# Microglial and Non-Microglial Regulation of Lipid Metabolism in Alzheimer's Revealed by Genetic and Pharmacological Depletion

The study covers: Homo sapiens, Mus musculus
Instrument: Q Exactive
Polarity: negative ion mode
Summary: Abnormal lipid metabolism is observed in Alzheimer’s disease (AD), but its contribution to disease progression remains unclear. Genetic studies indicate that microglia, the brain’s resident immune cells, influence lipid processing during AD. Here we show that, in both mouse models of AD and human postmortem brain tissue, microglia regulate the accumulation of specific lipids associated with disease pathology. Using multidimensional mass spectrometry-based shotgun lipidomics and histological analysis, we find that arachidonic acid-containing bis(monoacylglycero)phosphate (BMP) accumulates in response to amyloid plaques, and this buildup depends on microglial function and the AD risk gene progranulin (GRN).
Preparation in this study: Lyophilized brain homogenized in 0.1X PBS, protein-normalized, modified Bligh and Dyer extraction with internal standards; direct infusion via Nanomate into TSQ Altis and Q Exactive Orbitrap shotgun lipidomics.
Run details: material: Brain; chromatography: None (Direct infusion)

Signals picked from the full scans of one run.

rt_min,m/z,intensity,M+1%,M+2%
3.70,747.432,4.7e3,-,-
3.70,910.549,4.4e3,-,-
3.70,559.407,4.1e3,-,-
3.70,872.634,4.0e3,-,-
3.70,639.297,3.6e3,-,-
3.70,535.192,3.4e3,-,-
3.70,522.962,3.3e3,-,-
3.70,547.228,3.0e3,-,-
3.71,758.485,1.3e4,-,-
3.71,839.636,6.9e3,-,-
3.71,626.525,6.7e3,-,-
3.71,824.526,5.4e3,-,-
3.71,752.556,5.0e3,-,-
3.71,573.481,4.8e3,-,-
3.71,735.551,4.6e3,-,-
3.71,549.208,4.1e3,-,-
3.71,784.483,3.8e3,-,-
3.71,821.466,3.8e3,-,-
3.71,597.266,3.2e3,-,-
3.72,798.556,2.4e4,-,-
3.72,581.431,1.9e4,-,-
3.72,821.542,1.1e4,51,-
3.72,848.651,1.1e4,-,-
3.72,809.503,9.9e3,-,-
3.72,761.514,9.5e3,-,-
3.72,739.508,7.8e3,-,-
3.72,881.515,6.9e3,-,-
3.72,630.493,6.6e3,-,-
3.72,876.665,6.2e3,64,-
3.72,521.213,6.1e3,-,-
3.72,859.622,5.4e3,-,-
3.72,751.426,5.4e3,-,-
3.72,583.288,5.2e3,-,-
3.72,781.557,5.1e3,-,-
3.72,775.484,5.0e3,-,-
3.72,831.547,4.9e3,-,-
3.72,895.484,4.9e3,-,-
3.72,578.264,4.6e3,-,-
3.72,523.192,4.4e3,-,-
3.72,861.594,4.4e3,-,-
3.72,870.925,4.3e3,-,-
3.72,507.161,4.2e3,-,-
3.72,821.485,3.7e3,-,-
3.72,852.523,3.4e3,-,-
3.72,576.284,3.2e3,-,-
3.72,539.311,3.1e3,-,-
3.72,884.445,6.0e3,-,-
3.72,505.182,4.8e3,-,-
3.73,709.339,3.1e3,-,-
3.73,592.370,3.0e3,-,-
3.73,581.234,2.6e3,-,-
3.75,563.223,2.5e3,-,-
3.75,875.490,1.9e3,-,-
3.75,531.197,1.8e3,-,-
3.80,722.450,1.0e5,45,29
3.80,796.557,7.6e4,-,-
3.80,659.536,5.6e4,-,-
3.80,837.620,5.6e4,21,-
3.80,802.512,5.6e4,49,36
3.80,778.556,4.8e4,-,-
3.80,920.922,4.6e4,-,-
3.80,891.639,4.5e4,-,-
3.80,810.522,4.2e4,42,28
3.80,986.913,3.9e4,-,-
3.80,954.924,3.7e4,-,-
3.80,846.555,3.5e4,-,-
3.80,821.563,3.5e4,-,-
3.80,824.495,3.2e4,50,-
3.80,828.484,3.2e4,-,-
3.80,920.843,3.1e4,-,-
3.80,837.534,3.0e4,-,-
3.80,854.931,3.0e4,-,-
3.80,987.837,2.9e4,-,-
3.80,657.520,2.8e4,43,-
3.80,629.489,2.7e4,-,-
3.80,934.938,2.6e4,-,-
3.80,631.504,2.5e4,-,-
3.80,968.940,2.5e4,-,-
3.80,597.426,2.4e4,-,-
3.80,820.930,2.3e4,-,-
3.80,792.528,2.2e4,55,-
3.80,509.374,2.1e4,-,-
3.80,763.549,2.1e4,66,-
3.80,581.431,2.0e4,42,29
3.80,661.532,1.7e4,-,-
3.80,798.481,1.7e4,-,-
3.80,863.610,1.6e4,-,-
3.80,530.299,1.5e4,-,-
3.80,736.502,1.5e4,44,-
3.80,784.501,1.5e4,-,-
3.80,778.475,1.5e4,-,-
3.80,865.498,1.4e4,-,-
3.80,794.562,1.3e4,-,-
3.80,767.397,1.3e4,-,-
3.80,894.481,1.3e4,-,-
3.80,786.848,1.3e4,-,-
3.80,679.504,1.3e4,-,-
3.80,737.486,1.3e4,-,-
3.80,821.542,1.3e4,-,-
3.80,752.497,1.2e4,-,-
3.80,870.925,1.1e4,-,-
3.80,631.486,9.6e3,-,-
3.80,800.495,9.3e3,-,-
3.80,538.269,9.2e3,-,-
3.80,599.423,9.2e3,-,-
3.80,511.371,6.6e3,-,-
3.80,830.543,6.5e3,-,-
3.80,910.935,5.3e3,-,-
3.80,551.224,4.0e3,-,-
3.81,826.512,8.1e4,49,24
3.81,524.276,2.9e4,-,-
3.81,782.486,2.1e4,-,-
3.81,886.604,1.8e4,59,-
3.81,892.577,1.8e4,-,-
3.81,544.315,1.7e4,-,-
3.81,808.500,1.7e4,64,-
3.81,819.488,1.5e4,-,-
3.81,720.937,1.5e4,-,-
3.81,842.623,1.4e4,39,-
3.81,832.640,1.4e4,-,-
3.81,863.562,1.3e4,-,-
3.81,909.545,1.3e4,-,-
3.81,764.534,1.3e4,-,-
3.81,758.485,1.2e4,-,-
3.81,630.538,1.2e4,-,-
3.81,849.656,1.2e4,-,-
3.81,846.500,1.1e4,49,-
3.81,918.593,1.1e4,48,25
3.81,823.560,1.1e4,-,-
3.81,881.536,1.0e4,-,-
3.81,633.501,1.0e4,-,-
3.81,737.533,9.6e3,-,-
3.81,960.931,9.5e3,-,-
3.81,943.505,9.0e3,-,-
3.81,814.551,9.0e3,-,-
3.81,782.529,8.8e3,-,-
3.81,590.498,8.8e3,-,-
3.81,976.926,8.6e3,-,-
3.81,709.454,8.1e3,-,-
3.81,830.518,8.0e3,-,-
3.81,665.313,7.5e3,-,-
3.81,902.517,7.5e3,-,-
3.81,872.590,7.4e3,-,-
3.81,680.572,7.1e3,-,-
3.81,569.440,7.0e3,-,-
3.81,551.245,7.0e3,-,-
3.81,579.257,7.0e3,-,-
3.81,858.655,6.6e3,-,-
3.81,583.288,6.1e3,-,-
3.81,876.582,5.8e3,-,-
3.81,942.805,5.6e3,-,-
3.81,515.348,5.1e3,-,-
3.81,563.259,3.7e3,-,-
3.83,844.559,1.3e5,48,-
3.83,840.528,1.2e5,44,28
3.83,848.634,1.0e5,65,28
3.83,726.541,9.9e4,41,-
3.83,852.502,9.0e4,44,56
3.83,820.560,8.9e4,-,-
3.83,728.557,8.7e4,45,-
3.83,700.526,8.3e4,41,-
3.83,797.562,6.4e4,58,34
3.83,744.552,6.3e4,49,11
3.83,826.488,6.2e4,42,-
3.83,847.641,6.1e4,-,-
3.83,883.530,6.1e4,45,-
3.83,786.526,6.0e4,47,78
3.83,848.494,5.8e4,49,24
3.83,744.432,5.7e4,40,35
3.83,838.556,5.6e4,52,-
3.83,742.536,5.6e4,39,-
3.83,857.515,5.6e4,49,-
3.83,952.832,5.4e4,15,-
3.83,716.521,5.4e4,44,-
3.83,868.559,5.3e4,53,28
3.83,906.630,5.2e4,55,-
3.83,778.572,4.9e4,60,-
3.83,878.599,4.9e4,52,-
3.83,892.484,4.8e4,54,-
3.83,806.543,4.5e4,49,-
3.83,806.588,4.3e4,51,24
3.83,738.505,4.3e4,39,-
3.83,886.841,4.1e4,-,-
3.83,818.625,4.0e4,50,29
3.83,762.562,3.7e4,41,-
3.83,578.442,3.7e4,-,-
3.83,777.562,3.5e4,-,-
3.83,904.615,3.5e4,55,-
3.83,832.604,3.3e4,50,9
3.83,736.391,3.0e4,45,33
3.83,754.573,2.9e4,52,-
3.83,681.471,2.8e4,37,30
3.83,660.539,2.6e4,-,-
3.83,779.560,2.6e4,-,-
3.83,754.939,2.6e4,-,-
3.83,816.572,2.4e4,43,-
3.83,863.636,2.4e4,-,-
3.83,760.511,2.3e4,43,-
3.83,756.589,2.2e4,53,-
3.83,866.543,2.2e4,44,-
3.83,654.945,2.2e4,-,-
3.83,882.528,2.1e4,-,-
3.83,847.560,2.0e4,-,-
3.83,793.596,1.7e4,-,-
3.83,829.488,1.7e4,62,-
3.83,858.619,1.6e4,-,-
3.83,876.526,1.6e4,46,55
3.83,920.610,1.6e4,51,49
3.83,872.517,1.6e4,41,-
3.83,820.463,1.6e4,-,-
3.83,554.951,1.5e4,-,-
3.83,823.524,1.5e4,-,-
3.83,806.567,1.5e4,-,-
3.83,992.920,1.5e4,-,-
3.83,868.947,1.4e4,-,-
3.83,795.567,1.4e4,-,-
3.83,804.468,1.4e4,47,-
3.83,902.599,1.4e4,54,-
3.83,910.461,1.4e4,-,-
3.83,627.377,1.3e4,-,-
3.83,970.916,1.3e4,-,-
3.83,780.470,1.3e4,-,-
3.83,832.499,1.3e4,55,-
3.83,926.929,1.3e4,-,-
3.83,821.626,1.2e4,-,-
3.83,782.564,1.2e4,-,-
3.83,603.474,1.2e4,-,-
3.83,780.553,1.1e4,-,-
3.83,894.574,1.1e4,66,-
3.83,630.493,1.1e4,-,-
3.83,850.606,1.1e4,-,-
3.83,632.509,1.0e4,-,-
3.83,874.486,1.0e4,-,-
3.83,942.923,1.0e4,-,-
3.83,604.513,9.9e3,-,-
3.83,881.514,9.7e3,-,-
3.83,912.457,9.7e3,-,-
3.83,876.666,9.6e3,-,-
3.83,820.850,9.5e3,-,-
3.83,876.619,9.4e3,-,-
3.83,860.939,9.2e3,-,-
3.83,825.521,9.1e3,-,-
3.83,892.642,9.1e3,-,-
3.83,619.285,8.7e3,-,-
3.83,884.445,8.6e3,-,-
3.83,734.531,8.3e3,-,-
3.83,904.515,8.2e3,-,-
3.83,886.442,8.2e3,-,-
3.83,659.518,8.1e3,-,-
3.83,898.485,7.9e3,-,-
3.83,842.587,7.9e3,-,-
3.83,510.377,7.6e3,-,-
3.83,836.472,7.6e3,-,-
3.83,850.515,7.4e3,-,-
3.83,680.508,7.3e3,-,-
3.83,688.947,7.2e3,-,-
3.83,895.483,6.8e3,-,-
3.83,946.578,6.6e3,-,-
3.84,587.925,2.1e3,-,-
3.84,587.915,2.1e3,-,-
3.86,517.182,1.7e3,-,-
3.88,505.043,1.9e3,-,-
3.91,539.223,3.7e3,-,-
3.91,592.455,2.6e3,-,-
3.91,533.213,2.4e3,-,-
3.92,661.544,4.0e3,-,-
3.92,539.311,3.6e3,-,-
3.92,681.575,3.3e3,-,-
3.92,551.260,2.6e3,-,-
3.93,507.233,5.1e3,-,-
3.93,509.249,3.7e3,-,-
3.93,565.239,3.1e3,-,-
3.93,567.254,2.9e3,-,-
3.93,509.176,2.8e3,-,-
3.93,521.213,8.0e3,-,-
3.93,942.804,7.5e3,-,-
3.93,544.369,6.6e3,-,-
3.93,623.282,4.6e3,-,-
3.93,511.228,4.4e3,-,-
3.93,578.264,3.9e3,-,-
3.93,505.218,3.9e3,-,-
3.94,810.522,8.0e4,53,-
3.94,786.523,7.8e4,-,-
3.94,782.486,5.0e4,44,-
3.94,798.480,4.7e4,65,-
3.94,758.485,4.4e4,-,-
3.94,784.500,4.1e4,50,-
3.94,764.533,4.1e4,-,-
3.94,818.485,4.0e4,46,-
3.94,736.502,3.3e4,-,-
3.94,808.500,3.1e4,-,-
3.94,868.946,2.9e4,-,-
3.94,830.543,2.8e4,-,-
3.94,780.470,2.8e4,-,-
3.94,627.377,2.8e4,-,-
3.94,830.518,2.5e4,-,-
3.94,849.656,2.3e4,-,-
3.94,814.552,2.2e4,-,-
3.94,781.532,2.2e4,-,-
3.94,820.851,2.1e4,-,-
3.94,942.922,1.9e4,-,-
3.94,910.461,1.7e4,-,-
3.94,539.262,1.6e4,-,-
3.94,630.537,1.5e4,-,-
3.94,908.920,1.5e4,-,-
3.94,558.403,1.4e4,-,-
3.94,826.937,1.3e4,-,-
3.94,632.446,1.3e4,-,-
3.94,542.372,1.2e4,-,-
3.94,656.573,1.1e4,-,-
3.94,654.556,1.0e4,-,-
3.94,507.197,9.8e3,-,-
3.95,595.270,5.3e3,-,-
3.96,878.599,1.3e5,41,-
3.96,857.514,1.3e5,41,-
3.96,826.488,1.3e5,43,53
3.96,952.832,1.3e5,-,-
3.96,847.641,1.3e5,-,-
3.96,797.561,1.3e5,-,-
3.96,838.556,1.2e5,48,12
3.96,848.494,1.2e5,46,24
3.96,906.630,1.2e5,54,-
3.96,920.922,1.2e5,17,-
3.96,883.530,1.1e5,51,-
3.96,868.559,1.1e5,46,29
3.96,738.505,1.1e5,46,-
3.96,806.543,1.0e5,51,-
3.96,954.924,9.5e4,19,-
3.96,886.841,9.4e4,17,-
3.96,904.615,9.4e4,44,-
3.96,892.483,9.3e4,54,32
3.96,986.913,9.0e4,21,-
3.96,568.437,9.0e4,-,-
3.96,806.587,8.4e4,52,26
3.96,762.563,8.1e4,41,44
3.96,754.573,8.1e4,51,-
3.96,524.276,7.6e4,32,-
3.96,682.588,7.4e4,-,-
3.96,681.472,7.3e4,36,-
3.96,854.931,7.1e4,-,-
3.96,756.589,7.0e4,43,-
3.96,832.604,6.9e4,50,-
3.96,920.843,6.7e4,-,-
3.96,736.391,6.7e4,33,29
3.96,824.495,6.6e4,51,-
3.96,820.930,6.3e4,-,-
3.96,527.444,5.8e4,-,-
3.96,629.489,5.8e4,30,-
3.96,754.939,5.7e4,-,-
3.96,760.511,5.7e4,42,49
3.96,631.504,5.6e4,30,33
3.96,763.550,5.6e4,63,-
3.96,968.940,5.5e4,-,-
3.96,657.520,5.4e4,38,-
3.96,654.945,5.2e4,-,-
3.96,544.315,5.1e4,-,-
3.96,816.571,5.1e4,52,-
3.96,866.543,4.6e4,68,-
3.96,880.533,4.5e4,46,103
3.96,530.299,4.5e4,-,-
3.96,934.938,4.4e4,-,-
3.96,509.374,4.3e4,36,34
3.96,793.596,4.0e4,52,-
3.96,920.610,3.9e4,49,50
3.96,720.937,3.9e4,-,-
3.96,533.234,3.9e4,23,36
3.96,806.567,3.8e4,45,-
3.96,876.525,3.6e4,-,-
3.96,581.431,3.6e4,32,-
3.96,886.603,3.6e4,55,-
3.96,782.565,3.5e4,-,-
3.96,823.524,3.4e4,-,-
3.96,858.619,3.4e4,56,-
3.96,837.638,3.3e4,-,-
3.96,554.951,3.3e4,-,-
3.96,786.848,3.3e4,-,-
3.96,820.463,3.3e4,-,-
3.96,832.500,3.3e4,47,-
3.96,742.938,3.1e4,-,-
3.96,886.920,3.1e4,-,-
3.96,795.565,3.1e4,-,-
3.96,821.543,3.1e4,-,-
3.96,872.517,2.9e4,-,-
3.96,832.640,2.9e4,48,-
3.96,992.919,2.9e4,-,-
3.96,926.929,2.9e4,-,-
3.96,970.916,2.8e4,-,-
3.96,577.260,2.8e4,-,-
3.96,863.562,2.8e4,56,-
3.96,692.940,2.8e4,-,-
3.96,823.561,2.8e4,-,-
3.96,609.947,2.7e4,-,-
3.96,852.839,2.7e4,-,-
3.96,842.623,2.7e4,-,-
3.96,509.954,2.6e4,-,-
3.96,846.500,2.6e4,-,-
3.96,918.593,2.6e4,-,-
3.96,870.925,2.5e4,-,-
3.96,865.498,2.5e4,-,-
3.96,780.553,2.5e4,-,-
